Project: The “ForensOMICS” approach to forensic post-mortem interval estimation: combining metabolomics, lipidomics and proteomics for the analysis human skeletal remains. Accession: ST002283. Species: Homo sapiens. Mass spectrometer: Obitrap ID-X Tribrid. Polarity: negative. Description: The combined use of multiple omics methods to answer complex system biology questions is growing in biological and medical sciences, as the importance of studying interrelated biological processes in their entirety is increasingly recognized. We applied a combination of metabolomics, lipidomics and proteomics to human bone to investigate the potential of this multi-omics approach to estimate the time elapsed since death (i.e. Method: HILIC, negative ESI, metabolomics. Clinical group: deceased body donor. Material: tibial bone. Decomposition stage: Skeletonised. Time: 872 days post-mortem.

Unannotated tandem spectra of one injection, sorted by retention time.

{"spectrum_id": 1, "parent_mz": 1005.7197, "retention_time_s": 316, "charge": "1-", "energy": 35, "mz": [167.895, 227.849, 279.232, 281.247, 289.323, 293.210, 295.227, 437.183, 456.333, 470.563], "intensity": [31, 32, 36, 100, 38, 78, 56, 38, 36, 36]}

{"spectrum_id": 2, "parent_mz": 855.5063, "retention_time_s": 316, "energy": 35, "mz": [98.020, 112.985, 133.974, 139.818, 363.659, 468.521, 497.902, 545.619, 637.253, 659.509], "intensity": [27, 100, 37, 37, 56, 48, 48, 53, 56, 78]}

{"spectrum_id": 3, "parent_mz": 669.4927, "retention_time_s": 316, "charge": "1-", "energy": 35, "mz": [79.916, 195.860, 279.340, 287.127], "intensity": [97, 100, 99, 94]}

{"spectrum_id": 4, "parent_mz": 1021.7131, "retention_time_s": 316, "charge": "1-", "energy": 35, "mz": [209.117, 255.232, 279.231, 281.247, 293.211, 295.225, 308.130, 358.101, 478.934, 635.582], "intensity": [41, 46, 81, 100, 62, 39, 44, 39, 42, 45]}

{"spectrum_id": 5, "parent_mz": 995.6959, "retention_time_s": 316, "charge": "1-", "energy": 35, "mz": [253.216, 255.232, 281.248, 409.133, 553.382, 606.337, 696.727], "intensity": [32, 100, 32, 26, 31, 30, 30]}

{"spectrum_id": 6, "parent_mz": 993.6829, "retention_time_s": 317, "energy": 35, "mz": [142.855, 167.198, 253.216, 255.232, 281.247, 282.824, 455.386, 481.065, 521.462, 595.368], "intensity": [32, 33, 100, 53, 50, 35, 38, 47, 57, 36]}

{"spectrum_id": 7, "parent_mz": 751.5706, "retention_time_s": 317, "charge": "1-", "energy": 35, "mz": [125.097, 169.122, 253.215, 255.232, 283.956, 499.362, 541.086, 541.373, 642.454, 751.569], "intensity": [9, 8, 7, 14, 7, 8, 8, 11, 7, 100]}

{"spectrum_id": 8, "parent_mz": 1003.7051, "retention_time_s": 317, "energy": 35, "mz": [197.781, 281.248, 293.212, 295.227, 338.160, 362.178, 403.330, 636.838, 668.219, 857.017], "intensity": [54, 100, 66, 58, 55, 53, 53, 60, 53, 61]}

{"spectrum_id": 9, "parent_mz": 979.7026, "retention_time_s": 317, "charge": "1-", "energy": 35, "mz": [143.993, 224.743, 253.216, 343.756, 491.451, 539.761, 952.774], "intensity": [55, 68, 100, 95, 76, 81, 81]}

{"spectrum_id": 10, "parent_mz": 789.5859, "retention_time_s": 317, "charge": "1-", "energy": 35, "mz": [111.081, 155.107, 279.231, 295.226, 511.362, 525.338, 527.358, 606.861, 766.020, 789.585], "intensity": [11, 12, 14, 16, 8, 9, 10, 9, 8, 100]}

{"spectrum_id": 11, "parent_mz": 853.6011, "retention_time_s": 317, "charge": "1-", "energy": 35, "mz": [119.099, 132.023, 156.808, 165.024, 255.231, 381.727, 450.155, 494.869, 501.904, 616.430], "intensity": [45, 51, 50, 57, 100, 82, 75, 74, 68, 78]}

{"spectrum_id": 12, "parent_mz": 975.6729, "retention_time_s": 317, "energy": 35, "mz": [144.150, 158.853, 202.044, 205.864, 295.225, 371.272, 389.750, 701.089, 911.655, 915.477], "intensity": [45, 49, 52, 52, 80, 64, 58, 74, 100, 82]}

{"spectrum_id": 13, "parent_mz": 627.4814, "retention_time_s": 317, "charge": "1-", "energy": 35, "mz": [102.662, 117.636, 147.293, 147.302, 147.312, 147.321, 147.331, 173.401, 173.411, 294.225], "intensity": [24, 24, 31, 33, 100, 46, 39, 76, 90, 26]}

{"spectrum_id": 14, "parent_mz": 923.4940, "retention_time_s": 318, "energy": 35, "mz": [94.007, 112.985, 121.867, 123.125, 138.022, 313.301, 400.479, 725.682, 772.703], "intensity": [25, 100, 29, 30, 37, 34, 41, 47, 45]}

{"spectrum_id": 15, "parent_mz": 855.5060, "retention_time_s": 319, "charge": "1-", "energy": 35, "mz": [97.871, 112.985, 112.989, 122.956, 155.029, 159.127, 164.047, 180.972, 450.269], "intensity": [13, 100, 14, 21, 20, 23, 21, 31, 26]}

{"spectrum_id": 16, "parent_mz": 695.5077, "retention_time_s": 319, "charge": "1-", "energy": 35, "mz": [81.039, 176.191, 185.005, 255.049, 281.246, 302.221, 385.249, 650.140, 685.214], "intensity": [60, 60, 61, 60, 100, 61, 73, 69, 66]}

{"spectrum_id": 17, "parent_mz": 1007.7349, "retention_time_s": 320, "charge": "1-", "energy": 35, "mz": [167.945, 231.049, 281.247, 290.897, 295.228, 311.221, 316.766, 351.883, 382.835, 843.948], "intensity": [50, 48, 100, 72, 59, 84, 61, 60, 57, 65]}

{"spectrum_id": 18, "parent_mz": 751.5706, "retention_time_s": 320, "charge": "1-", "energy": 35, "mz": [169.123, 220.152, 244.973, 255.232, 256.719, 277.118, 394.337, 450.444, 573.268, 751.569], "intensity": [12, 8, 8, 19, 8, 8, 9, 9, 9, 100]}

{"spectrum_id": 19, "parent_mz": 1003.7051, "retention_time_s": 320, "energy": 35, "mz": [151.888, 158.981, 195.182, 281.246, 307.250, 411.752, 465.702, 688.043, 789.795, 857.218], "intensity": [56, 57, 61, 100, 66, 73, 75, 68, 74, 73]}

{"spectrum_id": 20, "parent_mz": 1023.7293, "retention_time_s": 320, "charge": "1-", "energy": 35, "mz": [281.247, 293.210, 295.226, 296.080, 297.241, 337.061, 552.672, 750.562, 965.218, 992.868], "intensity": [100, 65, 96, 42, 44, 41, 46, 41, 53, 42]}

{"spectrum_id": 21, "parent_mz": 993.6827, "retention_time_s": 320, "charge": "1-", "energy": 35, "mz": [253.216, 255.232, 260.145, 280.975, 295.227, 303.795, 420.897, 579.973, 612.144, 654.002], "intensity": [46, 100, 33, 32, 73, 32, 31, 33, 37, 33]}

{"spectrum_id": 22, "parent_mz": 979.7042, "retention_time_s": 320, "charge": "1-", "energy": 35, "mz": [125.937, 207.894, 253.215, 255.232, 261.083, 270.912, 281.249, 378.834, 427.151, 680.071], "intensity": [49, 54, 54, 100, 53, 51, 59, 53, 53, 63]}

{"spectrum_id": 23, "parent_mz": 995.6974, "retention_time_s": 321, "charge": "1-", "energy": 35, "mz": [239.986, 255.232, 281.246, 441.373, 518.127, 536.995, 550.104, 801.902, 857.128, 978.558], "intensity": [50, 100, 45, 42, 37, 35, 37, 40, 38, 38]}

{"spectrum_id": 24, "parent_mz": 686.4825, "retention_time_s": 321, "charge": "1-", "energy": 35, "mz": [212.192, 283.843, 329.002, 384.307, 386.970, 462.286, 494.299, 508.325, 625.163, 640.419], "intensity": [28, 32, 26, 28, 28, 44, 29, 100, 29, 56]}

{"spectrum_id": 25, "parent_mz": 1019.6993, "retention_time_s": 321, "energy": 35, "mz": [269.335, 281.247, 293.212, 335.272, 337.160, 516.865, 528.877, 669.417, 705.479, 720.927], "intensity": [43, 100, 77, 49, 62, 43, 49, 53, 43, 50]}

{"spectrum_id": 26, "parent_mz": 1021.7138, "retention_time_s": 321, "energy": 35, "mz": [126.886, 171.101, 226.947, 281.248, 293.210, 295.226, 376.034, 411.282, 627.190, 987.331], "intensity": [33, 38, 38, 100, 75, 75, 40, 43, 50, 58]}

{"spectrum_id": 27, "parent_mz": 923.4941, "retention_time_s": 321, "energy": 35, "mz": [112.985, 141.083, 349.678, 355.738, 385.216, 440.198, 530.662, 753.129, 775.605, 856.226], "intensity": [100, 55, 67, 73, 57, 65, 61, 68, 67, 68]}

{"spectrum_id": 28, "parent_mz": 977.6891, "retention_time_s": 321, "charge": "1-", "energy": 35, "mz": [176.018, 210.965, 253.216, 255.232, 293.170, 295.227, 306.665, 433.408, 593.822, 913.671], "intensity": [50, 65, 100, 66, 54, 56, 49, 55, 62, 55]}

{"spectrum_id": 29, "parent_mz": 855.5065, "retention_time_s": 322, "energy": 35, "mz": [112.985, 150.810, 152.188, 156.951, 162.870, 211.159, 295.683, 385.964, 441.813, 495.424], "intensity": [100, 38, 35, 35, 32, 42, 45, 49, 44, 41]}

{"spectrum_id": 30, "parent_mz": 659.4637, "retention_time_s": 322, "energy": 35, "mz": [97.983, 375.237, 376.239, 460.704, 462.286, 463.286, 480.296, 481.298, 595.386, 613.394], "intensity": [4, 13, 15, 5, 6, 13, 36, 100, 4, 68]}

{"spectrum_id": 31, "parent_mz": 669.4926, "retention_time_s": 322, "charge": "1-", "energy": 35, "mz": [105.952, 126.070, 138.106, 185.949, 220.789, 255.232, 293.211, 460.257], "intensity": [15, 14, 15, 13, 14, 100, 55, 14]}

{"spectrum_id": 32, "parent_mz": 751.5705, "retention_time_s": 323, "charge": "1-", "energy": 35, "mz": [136.901, 141.000, 144.931, 158.202, 226.205, 254.879, 255.231, 294.228, 346.041, 751.569], "intensity": [14, 16, 15, 17, 18, 19, 29, 20, 19, 100]}

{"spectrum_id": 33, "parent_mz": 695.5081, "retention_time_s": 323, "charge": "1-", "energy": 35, "mz": [228.786, 240.760, 255.231, 281.247, 293.210, 322.318, 363.289, 382.776, 478.212, 483.379], "intensity": [12, 11, 13, 100, 68, 12, 11, 14, 12, 12]}

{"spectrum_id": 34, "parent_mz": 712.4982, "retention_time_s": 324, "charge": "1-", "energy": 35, "mz": [143.186, 286.079, 313.001, 319.683, 352.755, 579.104, 615.874], "intensity": [86, 100, 91, 89, 92, 96, 91]}

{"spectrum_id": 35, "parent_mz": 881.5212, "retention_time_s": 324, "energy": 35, "mz": [97.060, 105.043, 105.079, 112.985, 220.748, 220.982, 255.230, 261.781, 282.347, 685.527], "intensity": [29, 34, 31, 100, 51, 49, 52, 48, 46, 80]}

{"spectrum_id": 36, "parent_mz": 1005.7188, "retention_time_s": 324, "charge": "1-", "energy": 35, "mz": [115.139, 145.979, 295.227, 450.718, 463.344, 499.773, 546.017, 928.133], "intensity": [52, 64, 99, 99, 95, 85, 90, 100]}

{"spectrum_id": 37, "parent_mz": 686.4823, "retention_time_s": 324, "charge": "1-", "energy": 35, "mz": [288.798, 301.171, 329.952, 403.270, 410.240, 480.295, 508.324, 536.881, 562.134, 640.421], "intensity": [27, 27, 27, 37, 29, 31, 89, 28, 28, 100]}

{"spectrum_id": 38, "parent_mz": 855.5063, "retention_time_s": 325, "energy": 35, "mz": [93.036, 101.065, 101.922, 302.750, 723.059], "intensity": [37, 39, 51, 83, 100]}

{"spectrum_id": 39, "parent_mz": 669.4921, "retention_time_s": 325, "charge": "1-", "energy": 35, "mz": [81.010, 106.990, 179.222, 194.787, 211.085, 255.232, 293.211, 491.722, 558.759], "intensity": [15, 14, 16, 16, 14, 100, 43, 14, 15]}

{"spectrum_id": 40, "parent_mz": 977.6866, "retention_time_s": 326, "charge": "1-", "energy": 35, "mz": [204.992, 255.232, 260.903, 298.296, 377.364, 412.400, 420.689, 529.470, 578.396, 641.889], "intensity": [49, 100, 57, 49, 54, 53, 51, 62, 60, 58]}

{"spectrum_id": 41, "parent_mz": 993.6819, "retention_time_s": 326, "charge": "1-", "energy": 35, "mz": [192.173, 227.073, 253.216, 255.232, 293.211, 399.715, 534.263, 728.892, 734.407, 839.431], "intensity": [42, 49, 100, 95, 60, 55, 49, 51, 52, 58]}

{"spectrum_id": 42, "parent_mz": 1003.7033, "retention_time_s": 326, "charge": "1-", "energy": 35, "mz": [255.104, 269.208, 295.226, 316.031, 321.903, 404.167, 416.150, 418.102, 469.682, 549.070], "intensity": [77, 72, 100, 67, 75, 81, 95, 73, 90, 85]}

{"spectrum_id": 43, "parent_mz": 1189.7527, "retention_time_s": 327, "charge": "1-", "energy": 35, "mz": [127.112, 162.037, 177.010, 221.153, 285.273, 392.360, 402.702, 915.598, 969.604, 1101.169], "intensity": [23, 26, 28, 42, 29, 32, 37, 100, 93, 39]}

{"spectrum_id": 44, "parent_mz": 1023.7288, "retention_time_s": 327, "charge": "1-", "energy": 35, "mz": [267.322, 281.247, 293.210, 295.227, 297.242, 316.282, 343.011, 562.657, 612.217, 791.325], "intensity": [30, 100, 42, 55, 54, 28, 33, 29, 33, 35]}

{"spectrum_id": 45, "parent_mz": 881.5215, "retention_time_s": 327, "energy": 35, "mz": [107.882, 110.080, 112.985, 114.106, 162.143, 163.161, 180.972, 208.082, 636.963, 685.528], "intensity": [20, 20, 100, 19, 26, 21, 35, 28, 32, 98]}

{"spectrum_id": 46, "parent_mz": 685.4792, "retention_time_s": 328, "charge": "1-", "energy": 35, "mz": [112.985, 160.803, 185.075, 281.247, 340.210, 502.494, 507.320, 553.246, 599.203, 639.412], "intensity": [45, 30, 29, 43, 28, 34, 100, 37, 30, 53]}

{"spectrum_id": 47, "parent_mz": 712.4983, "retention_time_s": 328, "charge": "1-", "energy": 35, "mz": [95.961, 177.785, 410.961, 522.981, 665.787], "intensity": [100, 84, 89, 90, 84]}

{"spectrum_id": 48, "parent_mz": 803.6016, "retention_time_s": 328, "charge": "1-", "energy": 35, "mz": [125.096, 187.096, 261.133, 281.246, 282.249, 295.226, 296.229, 525.376, 526.381, 540.361], "intensity": [100, 33, 27, 65, 25, 62, 29, 23, 52, 32]}

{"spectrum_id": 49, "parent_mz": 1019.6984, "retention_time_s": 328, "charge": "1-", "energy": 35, "mz": [215.009, 255.231, 281.247, 295.225, 442.102, 589.498, 786.846, 807.816, 966.347, 977.540], "intensity": [36, 41, 100, 59, 40, 38, 40, 36, 41, 41]}

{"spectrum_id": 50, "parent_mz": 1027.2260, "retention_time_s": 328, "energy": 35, "mz": [114.037, 189.037, 261.822, 295.711, 601.677, 772.143, 863.929], "intensity": [61, 65, 74, 80, 100, 91, 92]}

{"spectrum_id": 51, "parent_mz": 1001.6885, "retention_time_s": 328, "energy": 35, "mz": [123.974, 136.818, 162.124, 163.108, 255.232, 281.247, 295.226, 323.834, 331.723, 370.081], "intensity": [27, 27, 24, 34, 39, 100, 31, 35, 30, 32]}

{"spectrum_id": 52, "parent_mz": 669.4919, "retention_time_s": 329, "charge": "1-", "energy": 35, "mz": [237.210, 255.232, 293.211, 307.196, 487.081, 487.216], "intensity": [19, 100, 38, 19, 21, 18]}

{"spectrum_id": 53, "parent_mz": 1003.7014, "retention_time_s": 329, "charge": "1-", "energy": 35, "mz": [181.086, 191.912, 228.014, 248.865, 255.231, 281.247, 346.350, 388.271, 388.947, 437.416], "intensity": [67, 65, 66, 64, 73, 100, 67, 69, 72, 73]}

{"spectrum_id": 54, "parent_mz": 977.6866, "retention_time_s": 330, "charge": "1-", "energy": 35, "mz": [114.051, 129.054, 199.103, 255.230, 358.385, 619.117], "intensity": [46, 51, 64, 90, 73, 100]}

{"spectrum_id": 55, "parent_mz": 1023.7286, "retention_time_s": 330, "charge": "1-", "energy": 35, "mz": [281.247, 293.210, 295.227, 297.241, 357.911, 475.556, 521.343, 558.512, 619.747, 812.642], "intensity": [87, 58, 100, 50, 34, 32, 35, 40, 35, 33]}

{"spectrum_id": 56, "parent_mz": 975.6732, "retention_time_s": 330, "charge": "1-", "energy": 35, "mz": [253.215, 255.231, 280.093, 292.949, 295.227, 511.411, 569.121, 829.594, 893.655, 911.657], "intensity": [29, 100, 32, 31, 49, 35, 30, 29, 42, 67]}

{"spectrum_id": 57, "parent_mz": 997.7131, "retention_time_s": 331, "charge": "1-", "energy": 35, "mz": [227.181, 253.216, 255.231, 261.125, 264.770, 295.225, 505.540, 523.966, 625.110, 703.608], "intensity": [34, 34, 100, 33, 31, 42, 39, 36, 46, 44]}

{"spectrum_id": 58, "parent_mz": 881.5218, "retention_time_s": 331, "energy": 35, "mz": [112.985, 159.073, 194.154, 234.090, 280.888, 329.310, 342.672, 361.838, 432.310, 859.242], "intensity": [100, 34, 37, 41, 37, 38, 37, 42, 48, 51]}

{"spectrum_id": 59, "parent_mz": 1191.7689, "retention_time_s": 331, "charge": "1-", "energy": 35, "mz": [117.048, 132.826, 134.114, 167.852, 176.851, 202.934, 219.927, 542.868, 889.419, 915.594], "intensity": [36, 40, 41, 55, 43, 40, 37, 47, 51, 100]}

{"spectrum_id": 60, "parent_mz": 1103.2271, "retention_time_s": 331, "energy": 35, "mz": [106.970, 193.916, 221.772, 225.007, 228.137, 360.890, 628.364, 848.201, 850.859, 980.305], "intensity": [36, 61, 45, 100, 53, 64, 62, 62, 58, 69]}

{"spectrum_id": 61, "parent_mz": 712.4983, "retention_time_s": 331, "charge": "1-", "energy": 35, "mz": [240.814, 354.185, 463.257, 647.717, 684.250], "intensity": [86, 91, 100, 95, 88]}

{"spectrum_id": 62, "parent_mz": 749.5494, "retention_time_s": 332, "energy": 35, "mz": [131.916, 133.164, 133.931, 139.139, 144.175, 177.104, 197.245, 214.751, 689.521, 749.555], "intensity": [11, 10, 11, 13, 10, 12, 13, 12, 100, 61]}

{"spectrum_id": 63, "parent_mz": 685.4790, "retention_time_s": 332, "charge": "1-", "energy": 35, "mz": [131.159, 162.838, 241.264, 401.109, 505.318, 507.317, 639.414], "intensity": [25, 26, 26, 27, 41, 100, 60]}

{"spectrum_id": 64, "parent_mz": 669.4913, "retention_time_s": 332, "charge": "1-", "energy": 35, "mz": [134.957, 138.834, 150.105, 255.232, 433.891, 460.096, 567.108, 622.784], "intensity": [43, 40, 48, 100, 44, 48, 51, 43]}

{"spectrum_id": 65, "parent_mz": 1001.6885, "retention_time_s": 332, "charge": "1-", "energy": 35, "mz": [281.247, 285.148, 293.210, 295.225, 485.296, 756.621, 891.315, 937.672, 962.700, 998.929], "intensity": [100, 20, 26, 19, 23, 19, 19, 40, 19, 18]}

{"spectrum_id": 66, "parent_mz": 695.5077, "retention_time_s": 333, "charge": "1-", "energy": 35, "mz": [98.855, 114.111, 126.043, 196.821, 233.224, 281.247, 293.210, 309.749, 392.732, 490.429], "intensity": [6, 6, 6, 6, 7, 100, 30, 6, 6, 6]}

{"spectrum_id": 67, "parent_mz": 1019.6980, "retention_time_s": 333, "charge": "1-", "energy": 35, "mz": [101.915, 115.981, 140.181, 162.828, 279.231, 281.246, 293.211, 295.226, 358.709, 580.559], "intensity": [22, 20, 24, 26, 64, 100, 33, 51, 38, 37]}

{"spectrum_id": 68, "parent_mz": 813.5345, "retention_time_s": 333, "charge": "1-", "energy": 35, "mz": [103.037, 112.985, 129.046, 148.036, 209.178, 527.304, 690.170], "intensity": [24, 100, 30, 32, 43, 46, 49]}

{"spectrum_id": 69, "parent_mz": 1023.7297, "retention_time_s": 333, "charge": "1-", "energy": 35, "mz": [205.183, 279.232, 281.247, 293.210, 295.227, 297.242, 416.106, 543.905, 610.447, 634.709], "intensity": [28, 28, 100, 52, 67, 62, 36, 32, 33, 33]}

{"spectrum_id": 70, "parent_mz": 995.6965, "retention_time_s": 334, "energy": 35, "mz": [255.231, 270.128, 281.246, 295.226, 306.898, 309.325, 339.907, 500.747, 959.720, 995.705], "intensity": [100, 34, 36, 49, 32, 33, 35, 33, 47, 47]}

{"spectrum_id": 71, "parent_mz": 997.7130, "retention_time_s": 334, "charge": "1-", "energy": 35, "mz": [246.873, 253.216, 255.231, 302.899, 327.280, 348.170, 376.019, 386.799, 900.415, 930.234], "intensity": [33, 76, 100, 32, 38, 32, 31, 34, 35, 34]}

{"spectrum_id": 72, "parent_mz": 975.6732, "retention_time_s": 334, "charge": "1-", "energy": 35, "mz": [151.962, 255.232, 295.228, 311.950, 379.861, 397.391, 474.206, 884.288, 893.648, 906.572], "intensity": [36, 100, 41, 44, 36, 38, 37, 44, 82, 44]}

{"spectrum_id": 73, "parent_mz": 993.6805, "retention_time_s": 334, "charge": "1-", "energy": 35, "mz": [130.869, 159.845, 198.988, 242.288, 255.231, 295.225, 325.701, 327.717, 617.051, 799.158], "intensity": [66, 67, 83, 73, 100, 80, 67, 73, 84, 85]}

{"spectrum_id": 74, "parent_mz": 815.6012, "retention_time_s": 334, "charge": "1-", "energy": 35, "mz": [161.096, 179.107, 197.117, 235.103, 241.768, 253.216, 281.247, 419.721, 647.333, 815.601], "intensity": [5, 11, 11, 3, 3, 18, 15, 4, 6, 100]}

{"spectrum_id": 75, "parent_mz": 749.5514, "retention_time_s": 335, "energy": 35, "mz": [102.127, 111.149, 178.995, 208.864, 210.801, 240.107, 449.345, 689.519, 730.909, 749.551], "intensity": [19, 20, 27, 29, 32, 28, 34, 58, 31, 100]}

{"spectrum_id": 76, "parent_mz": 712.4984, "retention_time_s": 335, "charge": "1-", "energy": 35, "mz": [88.094, 222.174, 263.271, 589.296], "intensity": [93, 100, 87, 91]}

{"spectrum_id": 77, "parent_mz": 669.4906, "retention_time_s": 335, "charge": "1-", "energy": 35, "mz": [179.991, 236.743, 255.231, 276.832, 325.988, 372.140], "intensity": [47, 60, 100, 71, 62, 53]}

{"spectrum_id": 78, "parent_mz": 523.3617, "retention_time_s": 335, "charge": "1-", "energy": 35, "mz": [70.910, 84.055, 112.985, 239.759, 352.287, 461.129], "intensity": [100, 96, 95, 87, 93, 92]}

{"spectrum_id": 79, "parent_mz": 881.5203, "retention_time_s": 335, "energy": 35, "mz": [111.966, 112.985, 214.099, 221.127, 301.795, 341.775], "intensity": [45, 100, 70, 73, 83, 78]}

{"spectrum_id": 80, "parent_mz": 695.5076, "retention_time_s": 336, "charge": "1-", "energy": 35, "mz": [112.153, 160.151, 224.245, 281.247, 290.955, 293.211, 438.863, 449.804, 551.005, 661.036], "intensity": [10, 10, 11, 100, 11, 30, 12, 11, 11, 11]}

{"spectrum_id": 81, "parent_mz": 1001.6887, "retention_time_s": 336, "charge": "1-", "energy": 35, "mz": [214.265, 255.231, 281.247, 295.227, 511.240, 647.374, 667.606, 725.725, 919.662, 937.674], "intensity": [17, 22, 100, 28, 16, 16, 17, 16, 41, 37]}

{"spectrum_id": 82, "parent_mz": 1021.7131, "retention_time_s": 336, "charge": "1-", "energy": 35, "mz": [144.099, 198.205, 281.247, 373.367, 777.155, 781.408], "intensity": [27, 34, 100, 37, 46, 45]}

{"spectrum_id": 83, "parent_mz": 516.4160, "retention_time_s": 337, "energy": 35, "mz": [76.978, 102.981, 103.077, 127.019, 155.816, 156.878, 275.699, 295.164, 367.454], "intensity": [87, 84, 94, 85, 89, 86, 96, 100, 92]}

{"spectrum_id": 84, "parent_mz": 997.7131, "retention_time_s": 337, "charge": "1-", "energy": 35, "mz": [158.974, 171.102, 176.205, 199.036, 253.216, 255.232, 257.295, 281.247, 295.226, 549.142], "intensity": [25, 28, 27, 26, 92, 100, 28, 40, 32, 30]}

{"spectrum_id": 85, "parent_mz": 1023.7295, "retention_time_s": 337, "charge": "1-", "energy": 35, "mz": [111.147, 145.067, 149.899, 281.247, 293.211, 295.226, 297.241, 332.766, 351.708, 383.391], "intensity": [18, 22, 22, 100, 76, 55, 54, 31, 30, 27]}

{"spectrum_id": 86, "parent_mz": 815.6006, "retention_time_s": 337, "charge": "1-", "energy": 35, "mz": [179.107, 181.121, 197.117, 253.216, 279.231, 281.247, 427.421, 551.358, 579.387, 815.601], "intensity": [11, 3, 11, 19, 3, 19, 3, 7, 9, 100]}

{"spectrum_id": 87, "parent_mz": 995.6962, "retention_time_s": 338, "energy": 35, "mz": [110.095, 136.859, 167.070, 253.216, 255.232, 289.825, 482.071, 508.340, 857.291], "intensity": [29, 39, 49, 72, 100, 45, 49, 52, 50]}

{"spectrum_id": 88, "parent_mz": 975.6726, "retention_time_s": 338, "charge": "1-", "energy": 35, "mz": [255.232, 258.878, 293.210, 303.938, 337.394, 726.036, 731.628, 893.642, 911.653, 958.783], "intensity": [94, 61, 68, 62, 61, 66, 59, 75, 100, 67]}

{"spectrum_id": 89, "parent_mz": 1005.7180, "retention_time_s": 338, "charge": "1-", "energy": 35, "mz": [138.038, 143.812, 225.066, 225.083, 248.058, 281.247, 295.227, 415.161, 473.688, 873.542], "intensity": [54, 51, 73, 54, 55, 100, 71, 63, 68, 65]}

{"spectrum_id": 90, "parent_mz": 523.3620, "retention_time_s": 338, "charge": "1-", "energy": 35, "mz": [81.932, 95.004, 168.848, 182.099, 184.067, 204.026, 378.380, 391.233, 404.752], "intensity": [76, 68, 70, 78, 69, 68, 77, 100, 75]}

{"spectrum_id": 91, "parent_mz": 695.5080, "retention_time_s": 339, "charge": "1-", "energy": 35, "mz": [82.010, 85.079, 242.104, 271.022, 281.246, 288.172, 293.210], "intensity": [24, 21, 23, 25, 100, 23, 50]}

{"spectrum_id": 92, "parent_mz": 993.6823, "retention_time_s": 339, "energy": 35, "mz": [170.986, 179.226, 209.112, 238.781, 255.231, 281.248, 309.800, 639.485, 662.301, 960.942], "intensity": [44, 41, 47, 47, 100, 52, 63, 55, 59, 55]}

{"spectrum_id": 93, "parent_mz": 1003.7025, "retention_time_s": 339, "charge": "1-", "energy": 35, "mz": [112.962, 219.147, 281.247, 301.975, 475.073, 476.727, 594.816, 881.186, 965.661], "intensity": [17, 26, 100, 28, 33, 27, 33, 31, 29]}

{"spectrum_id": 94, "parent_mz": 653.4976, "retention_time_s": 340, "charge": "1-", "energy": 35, "mz": [164.830, 248.155, 297.682, 450.484, 545.512, 640.980, 648.263], "intensity": [91, 79, 90, 95, 79, 91, 100]}

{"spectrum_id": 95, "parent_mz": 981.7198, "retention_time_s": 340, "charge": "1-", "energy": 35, "mz": [175.145, 192.853, 255.232, 281.247, 295.226, 363.786, 543.853, 549.998, 833.925, 842.324], "intensity": [54, 54, 85, 65, 100, 56, 58, 65, 67, 69]}

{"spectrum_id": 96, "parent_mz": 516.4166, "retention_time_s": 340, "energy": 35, "mz": [88.600, 95.131, 97.390, 158.384, 173.405, 191.064, 191.074], "intensity": [8, 8, 7, 7, 100, 8, 8]}

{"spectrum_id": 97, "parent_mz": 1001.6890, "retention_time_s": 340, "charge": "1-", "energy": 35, "mz": [227.916, 273.160, 281.247, 295.228, 382.891, 391.678, 531.344, 670.849, 919.663, 932.819], "intensity": [29, 30, 100, 39, 32, 28, 30, 31, 62, 31]}

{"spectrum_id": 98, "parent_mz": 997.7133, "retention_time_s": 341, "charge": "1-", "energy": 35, "mz": [209.117, 253.217, 255.232, 281.247, 293.208, 295.226, 311.220, 386.350, 576.145, 945.940], "intensity": [34, 46, 100, 36, 28, 30, 26, 21, 22, 23]}

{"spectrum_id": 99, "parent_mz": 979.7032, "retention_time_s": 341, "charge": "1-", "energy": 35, "mz": [164.049, 203.929, 253.216, 255.231, 281.246, 351.829, 391.062, 393.725, 408.729, 900.925], "intensity": [54, 49, 61, 100, 94, 54, 50, 54, 57, 59]}

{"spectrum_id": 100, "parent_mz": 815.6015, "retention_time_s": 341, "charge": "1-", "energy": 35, "mz": [179.107, 197.117, 253.216, 255.232, 279.231, 281.247, 551.357, 553.369, 579.387, 815.601], "intensity": [13, 21, 15, 9, 12, 16, 8, 5, 6, 100]}
